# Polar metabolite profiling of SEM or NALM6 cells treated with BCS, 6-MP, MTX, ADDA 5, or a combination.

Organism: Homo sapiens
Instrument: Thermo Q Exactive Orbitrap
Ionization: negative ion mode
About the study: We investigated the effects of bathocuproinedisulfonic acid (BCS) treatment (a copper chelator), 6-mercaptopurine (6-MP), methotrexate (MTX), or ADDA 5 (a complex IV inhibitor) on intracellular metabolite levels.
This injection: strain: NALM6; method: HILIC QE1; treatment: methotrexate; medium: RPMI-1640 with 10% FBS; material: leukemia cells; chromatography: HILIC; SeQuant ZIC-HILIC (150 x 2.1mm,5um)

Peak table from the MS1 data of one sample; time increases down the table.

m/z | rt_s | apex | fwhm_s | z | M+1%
238.049 | 135 | 5.0e5 | 5 | - | -
513.067 | 135 | 4.6e5 | 4 | - | -
476.078 | 135 | 4.6e5 | 4 | - | -
239.031 | 135 | 4.5e5 | 4 | - | -
271.058 | 135 | 4.5e5 | 4 | - | -
417.106 | 135 | 4.4e5 | 5 | - | -
122.025 | 137 | 5.5e6 | 11 | - | -
236.003 | 139 | 7.0e6 | 3 | 1 | 13
109.041 | 139 | 6.6e6 | 11 | - | -
126.996 | 139 | 5.5e6 | 6 | 1 | 8
253.047 | 139 | 4.2e6 | 3 | - | -
123.057 | 139 | 4.0e6 | 13 | - | -
476.115 | 139 | 3.5e6 | 3 | 1 | 17
561.149 | 139 | 3.0e6 | 3 | 1 | 24
272.051 | 139 | 3.0e6 | 3 | - | -
278.013 | 139 | 2.9e6 | 3 | 1 | 14
516.986 | 139 | 2.5e6 | 3 | - | -
143.980 | 139 | 2.5e6 | 6 | - | -
379.007 | 139 | 2.4e6 | 3 | 1 | 19
135.063 | 139 | 2.0e6 | 6 | - | -
560.993 | 139 | 2.0e6 | 3 | 1 | 22
302.061 | 139 | 1.6e6 | 3 | - | -
413.954 | 139 | 1.4e6 | 10 | 1 | 14
260.050 | 139 | 1.1e6 | 3 | - | -
237.088 | 139 | 1.1e6 | 3 | 1 | 15
490.882 | 139 | 9.3e5 | 3 | - | -
135.015 | 139 | 9.2e5 | 6 | - | -
534.047 | 139 | 8.5e5 | 3 | 1 | 25
225.034 | 139 | 8.1e5 | 3 | - | -
267.099 | 139 | 7.9e5 | 3 | - | -
274.003 | 139 | 7.8e5 | 3 | 1 | 27
108.046 | 139 | 7.3e5 | 8 | - | -
373.992 | 139 | 6.6e5 | 3 | - | -
222.000 | 139 | 6.2e5 | 3 | - | -
326.976 | 139 | 6.2e5 | 3 | - | -
247.073 | 139 | 5.8e5 | 3 | - | -
340.068 | 139 | 5.4e5 | 4 | - | -
267.063 | 139 | 5.0e5 | 3 | - | -
133.013 | 139 | 4.9e5 | 6 | - | -
577.143 | 139 | 4.7e5 | 3 | 1 | 10
108.033 | 139 | 4.5e5 | 6 | - | -
73.017 | 142 | 5.9e6 | 10 | - | -
76.988 | 142 | 3.1e6 | 10 | - | -
105.019 | 142 | 1.8e6 | 64 | - | -
174.017 | 142 | 9.1e5 | 11 | - | -
74.025 | 142 | 7.7e5 | 45 | - | -
150.017 | 142 | 5.1e5 | 8 | - | -
115.004 | 143 | 1.3e6 | 24 | - | -
103.004 | 143 | 9.7e5 | 16 | - | -
236.003 | 145 | 3.0e6 | 5 | - | -
272.051 | 145 | 4.4e6 | 4 | 1 | 17
277.029 | 145 | 4.0e6 | 5 | - | -
278.013 | 145 | 3.5e6 | 4 | - | -
591.159 | 145 | 3.1e6 | 3 | 1 | 24
381.002 | 145 | 2.5e6 | 4 | - | -
177.031 | 145 | 2.3e6 | 16 | 1 | 8
324.019 | 145 | 2.1e6 | 4 | 1 | 13
379.007 | 145 | 2.0e6 | 4 | - | -
497.094 | 145 | 1.9e6 | 4 | - | -
136.054 | 145 | 1.9e6 | 5 | - | -
491.106 | 145 | 1.5e6 | 4 | - | -
151.010 | 145 | 1.3e6 | 5 | - | -
259.034 | 145 | 1.2e6 | 4 | - | -
552.095 | 145 | 1.2e6 | 3 | - | -
290.061 | 145 | 8.3e5 | 4 | 1 | 24
117.046 | 145 | 7.7e5 | 5 | - | -
149.072 | 145 | 6.5e5 | 5 | - | -
602.121 | 145 | 6.3e5 | 4 | 1 | 10
562.152 | 145 | 6.2e5 | 4 | 1 | 27
263.068 | 145 | 5.7e5 | 21 | - | -
135.021 | 145 | 5.2e5 | 8 | - | -
392.057 | 145 | 4.8e5 | 4 | - | -
476.078 | 145 | 4.8e5 | 3 | - | -
662.982 | 145 | 4.7e5 | 4 | 1 | 42
125.007 | 145 | 4.5e5 | 5 | - | -
170.028 | 145 | 4.5e5 | 13 | - | -
274.003 | 145 | 4.3e5 | 3 | - | -
80.965 | 148 | 1.8e6 | 8 | - | -
94.030 | 148 | 1.1e6 | 6 | - | -
136.054 | 148 | 1.0e6 | 5 | - | -
93.046 | 148 | 8.8e5 | 6 | - | -
89.025 | 148 | 6.9e5 | 35 | - | -
76.970 | 148 | 6.7e5 | 6 | - | -
235.019 | 148 | 6.5e5 | 3 | - | -
81.046 | 148 | 5.9e5 | 6 | - | -
101.061 | 148 | 5.8e5 | 11 | - | -
111.056 | 148 | 5.6e5 | 6 | - | -
85.030 | 148 | 4.4e5 | 6 | - | -
192.067 | 150 | 5.5e5 | 13 | - | -
620.041 | 151 | 9.6e5 | 13 | - | -
383.987 | 151 | 8.6e5 | 12 | - | -
338.996 | 151 | 6.8e5 | 7 | - | -
380.974 | 151 | 5.4e5 | 9 | - | -
291.994 | 151 | 4.3e5 | 12 | - | -
235.073 | 153 | 9.6e5 | 14 | - | -
183.995 | 153 | 3.8e6 | 10 | 1 | 5
147.057 | 153 | 3.3e6 | 13 | 1 | 10
138.002 | 153 | 2.8e6 | 10 | - | -
205.062 | 153 | 1.2e6 | 13 | - | -
217.062 | 153 | 9.9e5 | 10 | - | -
219.078 | 153 | 7.2e5 | 19 | - | -
204.078 | 153 | 6.8e5 | 18 | - | -
197.003 | 153 | 6.8e5 | 53 | - | -
119.062 | 153 | 5.6e5 | 14 | - | -
162.044 | 153 | 5.3e5 | 16 | - | -
337.992 | 155 | 5.9e6 | 8 | - | -
163.051 | 155 | 5.6e6 | 21 | 1 | 10
290.991 | 155 | 4.5e6 | 11 | - | -
193.062 | 155 | 3.6e6 | 19 | 1 | 9
426.955 | 155 | 3.2e6 | 3 | 1 | 14
545.046 | 155 | 2.7e6 | 10 | 1 | 28
398.951 | 155 | 2.5e6 | 14 | - | -
410.961 | 155 | 2.4e6 | 5 | 1 | 19
764.971 | 155 | 2.2e6 | 10 | 1 | 35
185.003 | 155 | 2.0e6 | 18 | - | -
306.020 | 155 | 2.0e6 | 9 | 1 | 17
126.012 | 155 | 1.9e6 | 14 | - | -
190.055 | 155 | 1.9e6 | 19 | - | -
407.002 | 155 | 1.7e6 | 5 | 1 | 13
449.013 | 155 | 1.5e6 | 14 | - | -
261.937 | 155 | 1.3e6 | 11 | - | -
353.100 | 155 | 1.2e6 | 16 | - | -
122.036 | 155 | 1.1e6 | 11 | - | -
338.100 | 155 | 1.1e6 | 13 | 1 | 18
210.023 | 155 | 9.5e5 | 13 | - | -
151.981 | 155 | 8.7e5 | 10 | - | -
416.096 | 155 | 8.0e5 | 3 | - | -
605.972 | 155 | 7.9e5 | 3 | 1 | 9
275.068 | 155 | 7.4e5 | 10 | - | -
293.078 | 155 | 7.3e5 | 11 | - | -
577.090 | 155 | 7.2e5 | 5 | 1 | 23
378.041 | 155 | 7.2e5 | 14 | - | -
339.988 | 155 | 6.1e5 | 8 | - | -
247.073 | 155 | 5.6e5 | 6 | - | -
192.054 | 155 | 5.5e5 | 18 | - | -
389.076 | 155 | 4.6e5 | 4 | - | -
225.034 | 155 | 4.6e5 | 6 | - | -
167.083 | 155 | 4.5e5 | 11 | - | -
147.020 | 155 | 4.3e5 | 19 | - | -
400.947 | 155 | 4.3e5 | 10 | - | -
522.083 | 156 | 1.4e6 | 13 | 1 | 27
284.024 | 156 | 1.1e6 | 14 | 1 | 16
136.040 | 156 | 1.4e6 | 45 | - | -
134.036 | 156 | 1.2e6 | 22 | - | -
124.052 | 156 | 8.6e5 | 21 | - | -
153.031 | 156 | 7.8e5 | 40 | - | -
120.057 | 156 | 6.2e5 | 22 | - | -
164.047 | 156 | 5.4e5 | 26 | - | -
350.009 | 156 | 5.0e5 | 12 | 1 | 5
210.041 | 156 | 4.6e5 | 24 | - | -
175.063 | 156 | 4.6e5 | 19 | - | -
310.003 | 158 | 3.6e6 | 8 | 1 | 11
75.009 | 158 | 1.0e6 | 43 | - | -
125.036 | 158 | 8.4e5 | 30 | - | -
191.046 | 158 | 8.3e5 | 21 | - | -
235.019 | 158 | 6.7e5 | 7 | - | -
129.031 | 158 | 5.5e5 | 45 | - | -
236.068 | 158 | 5.3e5 | 17 | - | -
110.036 | 158 | 5.0e5 | 24 | - | -
250.018 | 159 | 1.5e6 | 22 | 1 | 11
183.984 | 159 | 1.1e6 | 18 | - | -
352.991 | 159 | 1.1e6 | 14 | 1 | 21
266.013 | 159 | 1.1e6 | 13 | - | -
111.020 | 159 | 1.0e6 | 27 | - | -
195.078 | 159 | 7.2e5 | 18 | - | -
197.977 | 159 | 6.8e5 | 18 | - | -
114.020 | 159 | 5.8e5 | 35 | - | -
846.588 | 159 | 5.6e5 | 29 | - | -
186.114 | 159 | 5.4e5 | 18 | - | -
394.072 | 159 | 5.2e5 | 16 | - | -
350.046 | 159 | 5.2e5 | 19 | - | -
128.009 | 159 | 4.9e5 | 13 | - | -
215.956 | 159 | 4.5e5 | 18 | - | -
85.004 | 161 | 1.8e6 | 48 | - | -
222.982 | 161 | 1.4e6 | 3 | - | -
122.036 | 161 | 1.1e6 | 16 | - | -
148.052 | 161 | 9.4e5 | 27 | - | -
195.041 | 161 | 7.9e5 | 19 | - | -
150.031 | 161 | 4.9e5 | 13 | - | -
166.062 | 161 | 4.8e5 | 19 | - | -
97.041 | 161 | 4.7e5 | 6 | - | -
226.036 | 161 | 4.7e5 | 10 | - | -
138.031 | 161 | 4.5e5 | 26 | - | -
181.062 | 164 | 5.9e6 | 14 | 1 | 9
123.009 | 164 | 5.6e6 | 8 | - | -
73.017 | 164 | 4.2e6 | 6 | - | -
209.057 | 164 | 4.0e6 | 16 | - | -
148.994 | 164 | 2.8e6 | 18 | - | -
255.233 | 164 | 2.6e6 | 26 | 1 | 16
76.988 | 164 | 2.5e6 | 6 | - | -
179.046 | 164 | 2.4e6 | 24 | - | -
265.029 | 164 | 2.4e6 | 10 | 1 | 11
322.981 | 164 | 2.3e6 | 6 | - | -
399.943 | 164 | 2.2e6 | 14 | - | -
490.882 | 164 | 2.0e6 | 11 | - | -
211.073 | 164 | 1.7e6 | 13 | - | -
295.040 | 164 | 1.6e6 | 9 | 1 | 16
181.014 | 164 | 1.5e6 | 19 | - | -
175.025 | 164 | 1.4e6 | 22 | - | -
212.057 | 164 | 1.4e6 | 13 | - | -
